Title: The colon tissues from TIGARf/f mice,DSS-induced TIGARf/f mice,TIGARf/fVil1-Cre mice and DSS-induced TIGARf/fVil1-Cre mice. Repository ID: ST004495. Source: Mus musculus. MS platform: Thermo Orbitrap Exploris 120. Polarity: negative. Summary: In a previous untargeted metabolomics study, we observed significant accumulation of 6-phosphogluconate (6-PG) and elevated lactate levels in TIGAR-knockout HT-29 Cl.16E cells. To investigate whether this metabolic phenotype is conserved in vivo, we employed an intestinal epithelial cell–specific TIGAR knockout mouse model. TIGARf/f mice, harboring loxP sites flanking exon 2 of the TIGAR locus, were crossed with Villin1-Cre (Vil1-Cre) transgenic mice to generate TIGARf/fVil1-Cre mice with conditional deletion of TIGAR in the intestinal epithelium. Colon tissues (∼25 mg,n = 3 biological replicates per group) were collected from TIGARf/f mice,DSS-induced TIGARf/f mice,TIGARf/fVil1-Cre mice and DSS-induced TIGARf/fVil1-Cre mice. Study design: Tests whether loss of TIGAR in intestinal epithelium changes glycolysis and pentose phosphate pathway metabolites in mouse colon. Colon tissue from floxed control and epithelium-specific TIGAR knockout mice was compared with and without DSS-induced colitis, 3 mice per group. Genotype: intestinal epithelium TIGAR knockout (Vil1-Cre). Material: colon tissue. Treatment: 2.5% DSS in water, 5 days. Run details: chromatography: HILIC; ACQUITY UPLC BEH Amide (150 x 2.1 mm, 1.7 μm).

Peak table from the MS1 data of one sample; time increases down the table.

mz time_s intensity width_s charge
915.5984 53 7.7e5 2 1
224.0215 53 5.6e5 2 -
153.0193 53 5.4e5 1 -
201.0256 53 4.4e5 6 -
787.1908 53 3.2e5 2 -
726.1531 53 2.8e5 1 -
675.1602 53 2.0e5 1 -
659.1657 54 6.9e5 2 -
158.9250 54 5.9e5 2 -
232.8591 54 5.7e5 1 -
723.1785 54 4.5e5 2 -
178.8804 54 3.7e5 2 -
711.2873 54 3.3e5 1 -
239.8867 54 3.0e5 2 -
611.1481 54 2.9e5 1 -
461.2729 54 2.0e5 2 -
180.8786 54 1.8e5 2 -
771.5712 54 1.8e5 1 -
149.0096 54 1.8e5 1 -
190.8839 54 1.6e5 1 -
646.3479 54 3.1e5 1 -
662.1407 54 2.6e5 1 -
346.1766 54 2.5e5 1 -
368.2224 54 2.0e5 8 -
507.3148 54 1.9e5 3 -
396.2468 54 1.8e5 2 -
569.4365 54 1.7e5 1 -
595.1536 54 7.5e5 2 -
678.2965 54 4.0e5 1 -
435.2027 54 3.2e5 2 -
313.0785 54 3.0e5 2 -
544.9490 54 3.0e5 1 -
484.9284 54 3.0e5 1 -
547.1358 54 2.6e5 1 -
698.2866 54 2.6e5 1 -
598.1282 54 2.5e5 1 -
486.9261 54 2.5e5 1 -
563.9371 54 2.4e5 1 -
450.9668 54 2.3e5 1 -
297.0472 54 2.2e5 2 -
